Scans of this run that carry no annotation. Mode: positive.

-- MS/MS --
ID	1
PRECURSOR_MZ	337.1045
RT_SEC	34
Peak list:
- peak 112.074 7.42
- peak 137.003 7.71
- peak 219.024 7.71
- peak 281.156 10.68
- peak 283.267 8.31
- peak 292.896 8.31
- peak 300.193 8.61
- peak 319.127 7.71
- peak 325.153 8.31
- peak 337.106 100.00

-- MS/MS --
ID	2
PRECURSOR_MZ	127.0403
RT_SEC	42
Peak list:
- peak 81.069 3.82
- peak 84.932 3.63
- peak 84.959 50.78
- peak 85.963 6.11
- peak 102.972 4.20
- peak 108.040 5.92
- peak 111.986 5.53
- peak 112.976 3.44
- peak 127.038 100.00

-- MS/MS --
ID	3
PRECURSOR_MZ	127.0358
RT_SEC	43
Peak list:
- peak 84.041 5.72
- peak 84.958 33.18
- peak 97.008 7.09
- peak 98.058 6.18
- peak 102.971 13.27
- peak 109.028 5.26
- peak 114.020 5.95
- peak 127.039 100.00

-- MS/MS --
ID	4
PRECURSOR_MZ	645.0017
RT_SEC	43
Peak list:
- peak 138.056 56.84
- peak 480.429 81.84
- peak 504.781 68.22
- peak 523.359 100.00
- peak 541.474 97.76
- peak 548.089 61.38
- peak 549.449 75.00
- peak 582.441 79.54
- peak 594.829 77.30
- peak 602.028 63.68

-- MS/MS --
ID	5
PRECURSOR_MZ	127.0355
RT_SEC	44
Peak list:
- peak 84.043 15.77
- peak 84.958 36.01
- peak 95.957 7.44
- peak 100.080 11.31
- peak 102.970 13.10
- peak 109.038 8.93
- peak 110.058 5.65
- peak 120.975 5.95
- peak 127.038 100.00

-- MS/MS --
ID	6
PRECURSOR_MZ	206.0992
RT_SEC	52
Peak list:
- peak 118.063 14.03
- peak 132.076 7.80
- peak 142.065 5.40
- peak 144.080 18.84
- peak 146.060 34.03
- peak 159.089 10.71
- peak 170.059 6.48
- peak 188.070 100.00
- peak 189.073 12.37
- peak 203.978 4.06

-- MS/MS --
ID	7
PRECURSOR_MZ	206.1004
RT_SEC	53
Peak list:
- peak 118.064 8.75
- peak 132.080 4.81
- peak 142.064 2.82
- peak 143.073 5.03
- peak 144.080 10.05
- peak 146.059 36.04
- peak 147.059 2.96
- peak 159.093 10.72
- peak 188.070 100.00
- peak 189.075 17.09

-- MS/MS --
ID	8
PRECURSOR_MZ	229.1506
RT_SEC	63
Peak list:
- peak 86.095 87.94
- peak 112.048 6.17
- peak 116.069 100.00
- peak 117.072 12.85
- peak 128.950 6.94
- peak 130.085 9.25
- peak 134.998 7.71
- peak 163.943 10.54
- peak 183.022 8.23
- peak 225.026 6.68

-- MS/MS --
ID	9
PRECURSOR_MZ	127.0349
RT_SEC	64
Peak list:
- peak 84.958 82.91
- peak 85.959 7.71
- peak 102.971 19.01
- peak 109.028 9.37
- peak 127.037 100.00

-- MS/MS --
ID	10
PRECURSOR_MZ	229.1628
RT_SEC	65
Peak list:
- peak 86.095 27.39
- peak 116.070 100.00
- peak 117.071 12.93
- peak 140.981 4.46
- peak 153.088 4.15
- peak 173.074 4.92
- peak 177.105 4.77
- peak 186.962 9.54
- peak 205.965 4.61
- peak 206.934 4.46

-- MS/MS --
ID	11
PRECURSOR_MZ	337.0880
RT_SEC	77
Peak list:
- peak 122.030 26.66
- peak 128.979 23.81
- peak 209.041 24.76
- peak 217.858 34.28
- peak 219.061 23.81
- peak 283.972 44.76
- peak 309.921 25.72
- peak 313.940 24.76
- peak 320.988 24.76
- peak 331.217 100.00

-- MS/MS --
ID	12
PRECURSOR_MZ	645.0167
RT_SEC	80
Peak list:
- peak 333.161 65.65
- peak 337.996 35.81
- peak 411.349 35.81
- peak 437.006 38.78
- peak 446.914 61.19
- peak 467.133 50.72
- peak 482.809 38.78
- peak 505.928 44.75
- peak 554.085 52.23
- peak 586.867 100.00

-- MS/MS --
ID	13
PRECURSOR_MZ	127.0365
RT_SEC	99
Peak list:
- peak 84.959 79.30
- peak 85.961 6.90
- peak 99.080 5.57
- peak 113.026 9.02
- peak 120.985 7.16
- peak 127.039 100.00

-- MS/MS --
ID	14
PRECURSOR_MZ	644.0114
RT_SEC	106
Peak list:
- peak 126.056 7.81
- peak 420.051 7.56
- peak 464.834 10.58
- peak 515.550 10.83
- peak 518.258 9.32
- peak 549.906 10.58
- peak 583.536 8.06
- peak 603.471 9.07
- peak 605.195 10.33
- peak 644.012 100.00

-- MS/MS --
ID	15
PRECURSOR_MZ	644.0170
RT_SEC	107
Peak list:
- peak 339.994 5.66
- peak 361.384 5.66
- peak 429.834 5.66
- peak 490.921 5.32
- peak 492.907 5.32
- peak 518.821 5.66
- peak 576.033 5.83
- peak 602.026 5.83
- peak 641.009 15.10
- peak 644.007 100.00

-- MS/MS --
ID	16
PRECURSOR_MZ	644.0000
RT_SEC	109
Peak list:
- peak 149.063 100.00
- peak 278.985 95.45
- peak 317.179 79.51
- peak 345.273 79.51
- peak 360.964 72.74
- peak 429.731 81.79
- peak 460.930 81.79
- peak 560.237 77.23
- peak 591.527 75.01
- peak 640.997 88.62

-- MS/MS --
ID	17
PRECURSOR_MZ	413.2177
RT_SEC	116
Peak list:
- peak 212.106 11.99
- peak 230.076 31.23
- peak 272.179 13.24
- peak 273.202 11.67
- peak 290.136 11.99
- peak 298.681 100.00
- peak 299.181 34.69
- peak 336.978 12.94
- peak 385.263 13.88
- peak 395.693 11.99

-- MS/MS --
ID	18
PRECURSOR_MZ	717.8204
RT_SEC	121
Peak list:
- peak 138.053 72.12
- peak 168.067 60.69
- peak 204.084 75.54
- peak 280.164 13.28
- peak 298.177 11.72
- peak 366.137 100.00
- peak 426.233 9.89
- peak 589.288 10.68
- peak 613.016 9.38
- peak 704.363 29.42

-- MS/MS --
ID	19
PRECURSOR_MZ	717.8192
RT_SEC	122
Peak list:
- peak 126.059 11.02
- peak 138.055 44.58
- peak 139.059 9.49
- peak 168.067 47.80
- peak 204.086 53.56
- peak 261.120 12.04
- peak 366.140 100.00
- peak 367.149 25.42
- peak 704.364 18.64
- peak 705.364 11.52

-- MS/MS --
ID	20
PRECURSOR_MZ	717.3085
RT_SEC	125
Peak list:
- peak 116.075 20.20
- peak 138.054 26.51
- peak 168.067 28.27
- peak 186.075 15.91
- peak 204.088 47.97
- peak 341.180 16.16
- peak 366.140 100.00
- peak 367.136 27.51
- peak 379.876 11.61
- peak 412.054 10.35

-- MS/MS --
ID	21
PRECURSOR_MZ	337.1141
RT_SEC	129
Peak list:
- peak 119.045 49.12
- peak 130.067 85.95
- peak 183.151 70.19
- peak 221.103 52.65
- peak 227.902 45.62
- peak 233.158 66.67
- peak 258.773 57.91
- peak 276.871 49.12
- peak 277.911 57.91
- peak 331.221 100.00

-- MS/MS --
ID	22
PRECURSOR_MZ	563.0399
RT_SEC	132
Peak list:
- peak 271.030 11.67
- peak 285.932 5.92
- peak 292.917 6.27
- peak 293.016 100.00
- peak 294.017 6.10
- peak 294.058 7.32
- peak 295.012 12.02
- peak 311.019 13.59
- peak 370.415 6.27
- peak 452.158 5.92

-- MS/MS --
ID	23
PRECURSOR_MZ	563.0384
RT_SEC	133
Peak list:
- peak 156.014 7.24
- peak 271.036 6.85
- peak 293.016 100.00
- peak 294.016 8.80
- peak 295.015 15.78
- peak 311.019 15.65
- peak 312.019 6.34
- peak 345.000 4.79
- peak 484.997 4.79
- peak 491.482 5.95

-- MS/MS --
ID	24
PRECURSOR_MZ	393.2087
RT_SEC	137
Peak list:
- peak 183.016 10.31
- peak 216.085 11.56
- peak 230.107 25.00
- peak 323.143 13.44
- peak 339.700 10.31
- peak 349.006 12.19
- peak 355.786 12.82
- peak 361.142 9.38
- peak 373.964 12.50
- peak 393.206 100.00

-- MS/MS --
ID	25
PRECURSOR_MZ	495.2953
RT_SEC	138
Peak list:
- peak 120.053 9.60
- peak 129.147 12.59
- peak 155.117 15.89
- peak 335.039 12.25
- peak 349.256 17.55
- peak 399.356 10.60
- peak 408.094 10.60
- peak 468.299 10.60
- peak 493.273 32.45
- peak 495.292 100.00

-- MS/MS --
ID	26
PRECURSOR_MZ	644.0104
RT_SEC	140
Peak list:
- peak 126.053 11.51
- peak 186.081 9.86
- peak 204.092 15.34
- peak 280.185 8.76
- peak 360.781 8.50
- peak 393.485 9.31
- peak 486.957 8.76
- peak 488.671 9.86
- peak 631.916 9.04
- peak 644.004 100.00

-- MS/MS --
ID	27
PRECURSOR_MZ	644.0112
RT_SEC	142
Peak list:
- peak 215.139 16.71
- peak 302.866 9.97
- peak 340.855 10.56
- peak 469.815 12.32
- peak 496.463 9.97
- peak 504.409 11.44
- peak 532.771 11.44
- peak 538.492 11.15
- peak 584.598 10.85
- peak 644.015 100.00

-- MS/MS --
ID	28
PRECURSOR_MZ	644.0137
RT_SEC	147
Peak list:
- peak 138.055 16.36
- peak 255.126 11.00
- peak 332.040 10.06
- peak 414.027 9.75
- peak 420.048 10.38
- peak 524.580 9.44
- peak 576.929 10.38
- peak 601.894 10.06
- peak 606.751 9.44
- peak 644.008 100.00

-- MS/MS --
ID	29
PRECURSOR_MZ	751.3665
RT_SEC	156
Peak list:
- peak 138.055 59.38
- peak 168.066 41.04
- peak 186.073 24.89
- peak 199.106 18.13
- peak 204.086 75.34
- peak 234.111 17.25
- peak 366.138 100.00
- peak 367.145 22.27
- peak 545.288 47.83
- peak 670.350 19.21

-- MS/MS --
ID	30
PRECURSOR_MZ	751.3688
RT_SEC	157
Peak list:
- peak 138.054 47.31
- peak 168.066 47.31
- peak 186.075 25.54
- peak 199.109 10.49
- peak 204.087 70.17
- peak 294.182 9.63
- peak 366.140 100.00
- peak 367.144 16.91
- peak 545.296 33.54
- peak 751.380 14.58

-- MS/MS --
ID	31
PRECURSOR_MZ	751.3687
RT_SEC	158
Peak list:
- peak 126.055 14.60
- peak 138.054 37.21
- peak 168.066 17.32
- peak 186.078 14.36
- peak 204.086 50.54
- peak 205.092 12.27
- peak 366.138 100.00
- peak 367.142 17.64
- peak 545.292 29.52
- peak 670.340 13.55

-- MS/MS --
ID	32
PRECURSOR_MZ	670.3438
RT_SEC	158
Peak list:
- peak 126.054 12.14
- peak 138.057 16.10
- peak 144.066 14.77
- peak 168.062 11.61
- peak 186.084 16.36
- peak 204.086 100.00
- peak 205.093 13.45
- peak 312.192 11.61
- peak 545.303 16.36
- peak 622.021 13.72

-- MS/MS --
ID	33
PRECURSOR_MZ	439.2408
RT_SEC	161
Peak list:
- peak 147.043 100.00
- peak 148.048 13.50
- peak 204.103 54.36
- peak 206.119 17.58
- peak 275.177 26.64
- peak 292.203 69.09
- peak 293.205 15.10
- peak 294.222 17.23
- peak 423.221 10.48
- peak 439.239 29.84

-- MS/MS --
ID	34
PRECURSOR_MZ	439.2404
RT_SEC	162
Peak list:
- peak 146.165 10.86
- peak 147.043 97.64
- peak 204.102 57.84
- peak 205.102 16.88
- peak 221.132 20.23
- peak 275.173 28.09
- peak 292.205 100.00
- peak 293.195 12.87
- peak 294.214 12.54
- peak 439.245 67.05

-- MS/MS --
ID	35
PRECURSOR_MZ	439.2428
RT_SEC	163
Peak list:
- peak 119.049 18.51
- peak 147.044 100.00
- peak 201.056 15.96
- peak 204.102 43.91
- peak 205.107 7.92
- peak 256.061 6.90
- peak 275.176 12.13
- peak 292.202 76.48
- peak 293.205 13.15
- peak 439.245 49.53

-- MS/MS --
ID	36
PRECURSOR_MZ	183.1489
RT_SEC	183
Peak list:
- peak 113.964 9.20
- peak 116.995 10.13
- peak 117.987 9.81
- peak 131.972 8.59
- peak 143.093 8.89
- peak 147.109 9.51
- peak 156.140 100.00
- peak 159.968 41.11
- peak 160.970 15.33
- peak 161.107 14.72

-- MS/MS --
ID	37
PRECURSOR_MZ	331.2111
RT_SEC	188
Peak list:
- peak 140.986 5.55
- peak 149.075 7.01
- peak 184.974 7.24
- peak 227.047 6.04
- peak 227.086 6.52
- peak 228.087 11.60
- peak 239.958 5.55
- peak 253.080 7.49
- peak 281.126 6.28
- peak 331.209 100.00

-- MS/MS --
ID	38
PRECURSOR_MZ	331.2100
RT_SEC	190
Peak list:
- peak 108.091 5.82
- peak 123.072 3.49
- peak 217.152 4.37
- peak 257.989 4.08
- peak 278.940 3.93
- peak 279.920 5.09
- peak 290.916 5.39
- peak 302.949 3.49
- peak 329.190 14.55
- peak 331.212 100.00

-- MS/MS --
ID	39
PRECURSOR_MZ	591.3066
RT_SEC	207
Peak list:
- peak 179.055 11.79
- peak 204.910 11.11
- peak 343.163 100.00
- peak 344.165 25.59
- peak 361.709 11.11
- peak 421.041 13.46
- peak 436.831 13.46
- peak 489.179 11.11
- peak 547.072 13.81
- peak 591.310 79.10

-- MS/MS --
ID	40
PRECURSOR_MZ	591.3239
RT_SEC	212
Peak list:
- peak 164.072 7.89
- peak 173.011 5.67
- peak 325.162 6.09
- peak 343.088 6.36
- peak 343.166 100.00
- peak 344.166 21.02
- peak 466.236 8.99
- peak 467.249 6.50
- peak 589.300 10.79
- peak 591.319 90.33

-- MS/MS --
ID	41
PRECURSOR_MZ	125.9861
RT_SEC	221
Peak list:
- peak 84.960 100.00
- peak 102.974 21.01

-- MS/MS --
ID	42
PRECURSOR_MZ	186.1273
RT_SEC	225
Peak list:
- peak 75.024 14.62
- peak 84.960 14.97
- peak 125.054 9.52
- peak 143.992 9.86
- peak 145.106 16.66
- peak 162.011 15.99
- peak 163.113 100.00
- peak 181.129 42.85
- peak 181.955 11.57
- peak 183.023 9.86

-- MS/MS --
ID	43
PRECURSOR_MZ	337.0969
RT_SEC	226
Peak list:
- peak 81.073 100.00
- peak 109.063 47.70
- peak 160.090 49.24
- peak 191.076 47.70
- peak 296.919 46.15
- peak 301.015 61.54
- peak 318.740 46.15
- peak 323.056 47.70
- peak 331.218 72.32
- peak 335.185 92.31

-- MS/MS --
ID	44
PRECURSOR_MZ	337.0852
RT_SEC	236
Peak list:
- peak 111.030 54.16
- peak 143.994 52.08
- peak 144.991 70.81
- peak 152.048 68.73
- peak 161.102 62.48
- peak 261.881 64.56
- peak 278.128 52.08
- peak 289.879 52.08
- peak 304.152 100.00
- peak 320.173 56.24

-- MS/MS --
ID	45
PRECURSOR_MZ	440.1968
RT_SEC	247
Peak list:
- peak 140.070 4.39
- peak 145.030 20.37
- peak 177.055 100.00
- peak 178.058 13.44
- peak 245.066 4.95
- peak 292.142 4.39
- peak 307.094 6.93
- peak 325.093 4.81
- peak 326.110 5.09
- peak 393.886 4.67

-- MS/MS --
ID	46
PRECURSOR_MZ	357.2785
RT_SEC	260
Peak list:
- peak 81.067 13.33
- peak 130.075 11.88
- peak 147.105 17.68
- peak 161.131 15.08
- peak 163.114 11.30
- peak 201.163 11.60
- peak 308.975 10.72
- peak 318.772 9.86
- peak 337.206 10.44
- peak 357.276 100.00

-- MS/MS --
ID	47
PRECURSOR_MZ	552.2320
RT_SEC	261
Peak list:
- peak 202.173 12.87
- peak 395.231 41.75
- peak 413.239 39.79
- peak 431.251 36.40
- peak 493.191 30.83
- peak 511.201 36.65
- peak 512.195 18.69
- peak 529.140 15.77
- peak 529.214 100.00
- peak 530.220 38.84

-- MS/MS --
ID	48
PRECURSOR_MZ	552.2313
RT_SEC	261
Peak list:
- peak 395.230 24.21
- peak 413.238 38.70
- peak 414.242 15.61
- peak 431.248 25.78
- peak 493.191 14.37
- peak 511.211 31.79
- peak 512.209 9.50
- peak 513.202 13.81
- peak 529.212 100.00
- peak 530.220 22.96

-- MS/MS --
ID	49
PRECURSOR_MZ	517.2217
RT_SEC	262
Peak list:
- peak 112.982 7.78
- peak 113.963 8.04
- peak 142.938 100.00
- peak 142.963 9.38
- peak 160.949 20.10
- peak 321.065 9.11
- peak 440.181 15.01
- peak 446.310 8.58
- peak 480.238 9.11
- peak 517.224 38.06

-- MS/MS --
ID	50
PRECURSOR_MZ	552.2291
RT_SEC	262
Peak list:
- peak 395.222 20.04
- peak 413.236 57.71
- peak 414.243 21.26
- peak 431.250 18.23
- peak 493.194 36.69
- peak 511.203 33.06
- peak 512.200 11.30
- peak 529.213 100.00
- peak 530.218 30.86
- peak 531.208 11.18

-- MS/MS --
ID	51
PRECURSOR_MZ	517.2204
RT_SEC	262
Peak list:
- peak 136.919 14.20
- peak 142.939 100.00
- peak 144.934 11.88
- peak 160.951 14.20
- peak 290.095 11.88
- peak 325.830 18.15
- peak 389.048 10.56
- peak 492.742 12.21
- peak 515.218 11.22
- peak 517.221 51.17

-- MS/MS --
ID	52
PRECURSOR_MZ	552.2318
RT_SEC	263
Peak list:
- peak 121.100 9.89
- peak 395.228 19.01
- peak 396.227 9.12
- peak 413.236 44.07
- peak 414.243 13.84
- peak 431.249 35.28
- peak 493.195 24.94
- peak 511.206 38.57
- peak 529.216 100.00
- peak 530.218 45.04

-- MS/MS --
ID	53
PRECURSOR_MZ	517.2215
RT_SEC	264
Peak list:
- peak 142.938 100.00
- peak 162.112 7.73
- peak 206.943 10.05
- peak 227.011 7.99
- peak 300.924 13.15
- peak 357.285 11.08
- peak 430.041 9.02
- peak 438.902 8.25
- peak 478.045 8.50
- peak 517.219 72.66

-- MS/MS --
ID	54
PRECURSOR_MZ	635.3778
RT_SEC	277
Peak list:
- peak 199.028 12.76
- peak 335.002 11.38
- peak 360.227 10.35
- peak 431.407 11.38
- peak 459.356 32.08
- peak 544.033 12.76
- peak 554.339 13.79
- peak 568.813 12.41
- peak 573.281 12.41
- peak 635.385 100.00

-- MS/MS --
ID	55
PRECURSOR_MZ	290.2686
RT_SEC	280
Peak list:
- peak 122.080 11.64
- peak 131.062 8.65
- peak 156.921 8.06
- peak 180.027 11.05
- peak 229.043 8.06
- peak 231.122 9.25
- peak 242.160 10.45
- peak 242.250 25.68
- peak 275.955 8.95
- peak 290.266 100.00

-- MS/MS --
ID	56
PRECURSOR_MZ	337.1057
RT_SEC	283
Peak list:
- peak 186.107 10.96
- peak 266.058 10.14
- peak 295.919 7.67
- peak 299.156 7.40
- peak 306.156 9.04
- peak 312.023 9.31
- peak 314.021 7.40
- peak 316.126 8.76
- peak 317.163 8.76
- peak 337.106 100.00

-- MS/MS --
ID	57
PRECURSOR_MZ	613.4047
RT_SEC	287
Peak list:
- peak 141.020 20.76
- peak 175.149 16.39
- peak 365.320 35.52
- peak 383.327 100.00
- peak 384.339 43.16
- peak 401.338 17.48
- peak 413.232 15.58
- peak 511.204 19.68
- peak 577.370 17.21
- peak 578.378 22.13

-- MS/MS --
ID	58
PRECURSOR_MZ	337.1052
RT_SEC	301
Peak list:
- peak 121.031 7.20
- peak 131.002 6.43
- peak 149.015 12.34
- peak 255.069 6.94
- peak 280.949 7.97
- peak 306.731 8.48
- peak 307.024 7.45
- peak 307.977 7.71
- peak 335.214 12.85
- peak 337.106 100.00

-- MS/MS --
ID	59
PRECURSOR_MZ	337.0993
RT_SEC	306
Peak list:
- peak 158.994 7.10
- peak 224.066 7.95
- peak 242.950 13.64
- peak 245.763 10.23
- peak 249.856 7.10
- peak 253.934 8.24
- peak 310.045 13.07
- peak 328.957 7.10
- peak 331.223 11.36
- peak 337.104 100.00

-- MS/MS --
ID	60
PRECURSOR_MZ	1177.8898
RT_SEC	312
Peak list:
- peak 215.179 2.14
- peak 339.268 3.52
- peak 357.280 100.00
- peak 358.283 24.98
- peak 359.286 3.60
- peak 375.289 11.30
- peak 376.291 2.58
- peak 785.596 30.96
- peak 786.597 16.25
- peak 787.604 4.22

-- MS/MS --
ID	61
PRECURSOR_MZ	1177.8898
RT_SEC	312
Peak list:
- peak 215.184 2.49
- peak 275.198 3.10
- peak 339.266 3.00
- peak 357.279 100.00
- peak 358.284 23.01
- peak 359.283 4.65
- peak 375.287 5.78
- peak 376.294 3.29
- peak 785.593 42.65
- peak 786.597 16.49

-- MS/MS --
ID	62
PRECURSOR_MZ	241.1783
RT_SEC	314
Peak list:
- peak 98.976 4.92
- peak 142.997 6.74
- peak 179.989 4.66
- peak 191.061 5.18
- peak 208.122 6.74
- peak 209.232 6.48
- peak 215.022 8.03
- peak 222.179 4.92
- peak 237.885 5.96
- peak 241.178 100.00

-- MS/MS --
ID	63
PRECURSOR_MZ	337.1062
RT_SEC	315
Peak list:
- peak 118.000 5.52
- peak 155.044 5.34
- peak 168.965 5.69
- peak 183.041 5.69
- peak 186.058 5.69
- peak 291.927 6.38
- peak 304.027 7.42
- peak 314.839 6.21
- peak 335.214 13.10
- peak 337.106 100.00

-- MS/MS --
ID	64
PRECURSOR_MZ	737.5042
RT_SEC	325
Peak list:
- peak 184.074 2.97
- peak 285.137 2.31
- peak 425.002 2.04
- peak 468.226 1.85
- peak 731.275 1.91
- peak 731.672 1.78
- peak 734.150 1.71
- peak 734.563 1.98
- peak 735.495 2.11
- peak 737.503 100.00

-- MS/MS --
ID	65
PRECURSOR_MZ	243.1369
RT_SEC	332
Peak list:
- peak 171.070 6.88
- peak 174.934 7.17
- peak 177.006 8.59
- peak 187.082 10.89
- peak 193.003 9.17
- peak 215.920 7.74
- peak 220.127 7.45
- peak 226.178 9.74
- peak 240.017 10.31
- peak 243.134 100.00

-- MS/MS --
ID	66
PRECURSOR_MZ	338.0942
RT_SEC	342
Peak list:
- peak 125.022 66.70
- peak 177.070 100.00
- peak 195.026 95.25
- peak 199.060 57.15
- peak 240.007 57.15
- peak 244.993 57.15
- peak 305.972 57.15
- peak 308.186 57.15
- peak 325.104 64.30
- peak 336.194 95.25

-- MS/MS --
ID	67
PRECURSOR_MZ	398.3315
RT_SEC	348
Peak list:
- peak 85.026 100.00
- peak 157.007 12.26
- peak 163.110 14.71
- peak 215.027 19.13
- peak 218.845 11.28
- peak 235.050 12.75
- peak 312.926 12.75
- peak 339.212 15.70
- peak 376.995 16.18
- peak 396.312 35.31

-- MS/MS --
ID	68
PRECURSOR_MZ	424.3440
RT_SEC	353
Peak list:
- peak 85.026 10.38
- peak 123.107 11.32
- peak 191.178 9.44
- peak 215.143 8.81
- peak 315.182 10.06
- peak 320.981 9.75
- peak 331.215 13.53
- peak 334.239 9.12
- peak 365.306 13.83
- peak 424.348 100.00

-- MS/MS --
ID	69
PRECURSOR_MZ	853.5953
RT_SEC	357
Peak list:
- peak 189.086 8.58
- peak 408.682 9.24
- peak 409.135 10.56
- peak 436.813 8.58
- peak 448.058 11.88
- peak 611.311 9.24
- peak 720.941 8.91
- peak 735.584 8.91
- peak 835.307 9.90
- peak 853.590 100.00

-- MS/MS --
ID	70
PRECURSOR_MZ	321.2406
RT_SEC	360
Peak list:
- peak 84.080 10.00
- peak 125.132 8.48
- peak 143.107 8.18
- peak 169.195 8.48
- peak 178.897 10.91
- peak 211.858 9.70
- peak 212.974 10.00
- peak 311.184 9.09
- peak 319.213 10.91
- peak 321.241 100.00

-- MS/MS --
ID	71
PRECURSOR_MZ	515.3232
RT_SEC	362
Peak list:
- peak 279.178 7.69
- peak 435.998 7.20
- peak 451.941 8.19
- peak 459.427 7.94
- peak 464.044 8.44
- peak 472.211 10.17
- peak 482.522 7.94
- peak 512.503 7.45
- peak 513.312 8.94
- peak 515.321 100.00

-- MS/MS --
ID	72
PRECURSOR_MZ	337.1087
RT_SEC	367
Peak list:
- peak 235.128 6.09
- peak 275.146 12.18
- peak 291.128 5.94
- peak 292.136 5.51
- peak 309.135 7.82
- peak 314.021 5.22
- peak 314.140 15.65
- peak 316.148 5.22
- peak 335.031 5.94
- peak 337.106 100.00

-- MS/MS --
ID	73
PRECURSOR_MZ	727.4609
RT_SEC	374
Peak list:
- peak 128.959 6.70
- peak 134.108 8.14
- peak 166.972 12.20
- peak 215.093 8.61
- peak 447.344 7.18
- peak 459.998 8.61
- peak 517.175 6.94
- peak 609.662 7.65
- peak 724.505 7.89
- peak 727.460 100.00

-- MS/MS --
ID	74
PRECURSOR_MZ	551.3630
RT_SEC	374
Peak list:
- peak 186.158 82.51
- peak 213.171 77.50
- peak 300.994 90.03
- peak 315.148 65.03
- peak 379.199 100.00
- peak 394.928 70.04
- peak 398.400 82.51
- peak 465.232 82.51
- peak 528.064 65.03
- peak 549.305 94.99

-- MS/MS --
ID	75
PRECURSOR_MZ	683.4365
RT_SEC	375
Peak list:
- peak 90.056 3.80
- peak 104.105 5.56
- peak 294.018 3.93
- peak 307.043 4.34
- peak 340.023 4.07
- peak 381.241 4.89
- peak 407.064 4.34
- peak 481.732 4.07
- peak 538.520 8.82
- peak 683.439 100.00

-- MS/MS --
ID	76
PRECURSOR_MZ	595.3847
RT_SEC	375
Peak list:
- peak 87.041 6.52
- peak 191.090 7.34
- peak 242.283 8.97
- peak 284.036 7.07
- peak 332.113 6.79
- peak 364.703 6.52
- peak 377.314 10.60
- peak 397.137 7.07
- peak 496.352 8.70
- peak 595.379 100.00

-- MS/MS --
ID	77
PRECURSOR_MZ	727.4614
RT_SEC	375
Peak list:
- peak 223.170 7.93
- peak 242.283 11.58
- peak 331.176 7.93
- peak 338.108 7.93
- peak 402.944 9.15
- peak 479.260 7.93
- peak 518.311 10.67
- peak 611.391 8.23
- peak 708.372 9.15
- peak 727.465 100.00

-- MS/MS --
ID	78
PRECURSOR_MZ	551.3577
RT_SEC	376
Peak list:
- peak 156.074 5.98
- peak 229.149 4.79
- peak 233.005 6.84
- peak 239.025 6.15
- peak 331.232 4.96
- peak 378.077 6.32
- peak 401.305 4.79
- peak 465.243 7.18
- peak 498.690 5.30
- peak 551.357 100.00

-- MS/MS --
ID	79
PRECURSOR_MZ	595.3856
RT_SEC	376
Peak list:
- peak 176.995 2.83
- peak 303.144 3.40
- peak 320.059 3.40
- peak 339.292 5.57
- peak 510.288 3.11
- peak 522.681 3.49
- peak 536.548 6.32
- peak 556.034 3.49
- peak 592.435 3.02
- peak 595.383 100.00

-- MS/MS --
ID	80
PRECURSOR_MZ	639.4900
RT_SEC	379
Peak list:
- peak 321.207 19.63
- peak 339.221 100.00
- peak 340.226 17.52
- peak 357.232 93.36
- peak 358.236 16.75
- peak 359.231 6.54
- peak 375.245 42.92
- peak 376.243 7.41
- peak 637.484 4.81
- peak 639.490 93.65

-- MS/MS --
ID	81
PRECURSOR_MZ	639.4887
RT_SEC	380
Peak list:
- peak 165.089 4.15
- peak 321.212 13.95
- peak 339.220 100.00
- peak 340.231 15.14
- peak 357.229 69.29
- peak 358.237 16.61
- peak 374.939 5.79
- peak 375.242 32.93
- peak 376.244 11.27
- peak 639.490 68.55

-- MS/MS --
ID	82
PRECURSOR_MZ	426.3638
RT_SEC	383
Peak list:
- peak 85.028 91.55
- peak 135.123 33.89
- peak 144.101 49.14
- peak 166.056 30.51
- peak 339.224 29.67
- peak 347.052 29.67
- peak 356.718 34.75
- peak 357.232 33.05
- peak 424.337 100.00
- peak 424.770 35.61

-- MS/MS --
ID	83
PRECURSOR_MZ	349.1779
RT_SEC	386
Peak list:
- peak 112.029 8.95
- peak 120.088 7.35
- peak 121.101 11.18
- peak 136.068 12.14
- peak 228.087 9.27
- peak 290.108 8.62
- peak 296.950 8.62
- peak 315.837 6.71
- peak 329.301 6.71
- peak 349.177 100.00

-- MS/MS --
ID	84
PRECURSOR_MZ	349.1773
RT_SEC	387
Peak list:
- peak 112.026 10.20
- peak 149.012 9.21
- peak 284.947 10.20
- peak 305.229 12.83
- peak 322.095 12.50
- peak 324.652 9.54
- peak 330.207 13.82
- peak 346.892 12.83
- peak 347.228 11.84
- peak 349.177 100.00

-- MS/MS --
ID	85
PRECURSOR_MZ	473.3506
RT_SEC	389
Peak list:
- peak 283.339 9.31
- peak 299.264 18.27
- peak 308.887 10.69
- peak 315.149 13.79
- peak 341.882 8.97
- peak 373.715 8.97
- peak 417.228 10.69
- peak 442.088 13.45
- peak 445.692 11.72
- peak 473.351 100.00

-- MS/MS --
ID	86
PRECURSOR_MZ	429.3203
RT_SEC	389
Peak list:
- peak 85.027 13.81
- peak 86.102 8.84
- peak 98.101 9.12
- peak 98.973 7.46
- peak 276.970 8.29
- peak 293.173 10.22
- peak 344.883 7.46
- peak 426.368 8.01
- peak 427.365 12.99
- peak 429.321 100.00

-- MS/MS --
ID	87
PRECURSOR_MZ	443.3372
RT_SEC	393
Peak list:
- peak 86.096 7.64
- peak 184.140 8.65
- peak 215.042 6.62
- peak 285.106 7.64
- peak 321.192 7.12
- peak 355.211 6.62
- peak 357.185 7.12
- peak 371.163 6.36
- peak 441.374 9.67
- peak 443.337 100.00

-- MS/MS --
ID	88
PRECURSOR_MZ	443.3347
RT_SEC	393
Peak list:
- peak 101.058 6.53
- peak 127.087 6.30
- peak 204.147 6.76
- peak 256.939 8.78
- peak 260.023 5.86
- peak 280.129 8.11
- peak 409.007 6.76
- peak 432.079 6.98
- peak 433.047 6.98
- peak 443.337 100.00

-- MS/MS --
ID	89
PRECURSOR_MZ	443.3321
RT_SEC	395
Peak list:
- peak 110.101 7.69
- peak 141.086 8.19
- peak 186.879 8.19
- peak 205.013 7.69
- peak 268.318 6.95
- peak 295.880 8.19
- peak 318.998 7.69
- peak 422.919 10.67
- peak 441.312 7.20
- peak 443.334 100.00

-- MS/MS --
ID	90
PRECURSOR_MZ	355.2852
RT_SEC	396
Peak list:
- peak 85.048 15.08
- peak 99.990 19.18
- peak 111.114 15.76
- peak 129.077 17.12
- peak 149.138 22.61
- peak 274.005 23.98
- peak 286.991 17.82
- peak 295.291 26.72
- peak 313.289 28.76
- peak 331.298 100.00

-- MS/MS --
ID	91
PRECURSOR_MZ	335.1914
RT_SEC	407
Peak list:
- peak 81.071 31.52
- peak 198.129 56.15
- peak 199.000 39.72
- peak 199.099 39.72
- peak 203.021 46.58
- peak 214.047 46.58
- peak 264.235 35.62
- peak 311.119 35.62
- peak 317.149 31.52
- peak 333.149 100.00

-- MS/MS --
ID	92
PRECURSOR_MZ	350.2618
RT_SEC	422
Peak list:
- peak 107.084 10.80
- peak 112.027 10.40
- peak 135.116 10.80
- peak 184.018 10.00
- peak 231.147 14.00
- peak 232.147 12.40
- peak 240.153 12.40
- peak 313.205 14.40
- peak 331.215 34.40
- peak 350.260 100.00

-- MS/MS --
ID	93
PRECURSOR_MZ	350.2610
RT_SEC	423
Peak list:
- peak 109.105 14.21
- peak 121.037 17.26
- peak 149.136 15.73
- peak 295.198 16.25
- peak 305.286 19.80
- peak 313.204 21.33
- peak 313.275 37.57
- peak 331.211 17.26
- peak 333.226 16.25
- peak 350.258 100.00

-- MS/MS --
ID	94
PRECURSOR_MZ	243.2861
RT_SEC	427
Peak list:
- peak 84.088 100.00
- peak 95.048 81.24
- peak 103.002 62.47
- peak 107.970 81.24
- peak 124.085 65.59
- peak 138.132 56.24
- peak 188.096 78.12

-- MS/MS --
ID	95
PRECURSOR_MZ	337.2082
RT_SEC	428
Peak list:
- peak 152.995 24.25
- peak 167.036 36.37
- peak 191.006 24.25
- peak 229.037 24.25
- peak 233.100 24.25
- peak 236.057 27.29
- peak 319.183 25.25
- peak 335.166 54.57
- peak 335.222 51.54
- peak 337.205 100.00

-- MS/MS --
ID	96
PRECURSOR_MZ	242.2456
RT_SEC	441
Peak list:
- peak 85.101 50.00
- peak 98.086 66.70
- peak 130.964 52.40
- peak 135.127 100.00
- peak 148.979 45.25
- peak 184.896 42.88
- peak 195.171 52.40
- peak 202.873 47.62

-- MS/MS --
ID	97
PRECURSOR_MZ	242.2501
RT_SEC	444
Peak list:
- peak 97.103 4.79
- peak 183.112 9.83
- peak 188.082 6.30
- peak 229.930 5.04
- peak 242.250 100.00

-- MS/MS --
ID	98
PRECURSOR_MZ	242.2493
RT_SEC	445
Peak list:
- peak 184.887 5.47
- peak 207.138 9.56
- peak 225.088 7.38
- peak 242.251 100.00

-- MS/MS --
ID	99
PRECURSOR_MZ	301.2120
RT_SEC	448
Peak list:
- peak 84.087 7.06
- peak 232.095 7.95
- peak 240.238 7.51
- peak 242.288 7.29
- peak 257.250 8.61
- peak 258.249 17.44
- peak 299.129 6.84
- peak 299.184 8.17
- peak 299.354 6.40
- peak 301.211 100.00

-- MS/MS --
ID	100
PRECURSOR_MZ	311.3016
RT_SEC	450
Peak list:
- peak 80.949 4.15
- peak 87.047 3.71
- peak 149.061 4.45
- peak 149.130 4.15
- peak 184.970 3.27
- peak 191.020 3.41
- peak 206.919 3.71
- peak 241.109 3.71
- peak 270.280 100.00
- peak 271.285 18.54

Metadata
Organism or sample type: Homo sapiens
Instrument: impact
Study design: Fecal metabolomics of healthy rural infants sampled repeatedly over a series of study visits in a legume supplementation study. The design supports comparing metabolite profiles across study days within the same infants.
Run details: time: day 0; clinical group: healthy; method: C18 reverse phase, ESI positive, Maxis Impact HD; material: feces; extract: ethanol-water (9:1)
Dataset: Malawi Legume Study
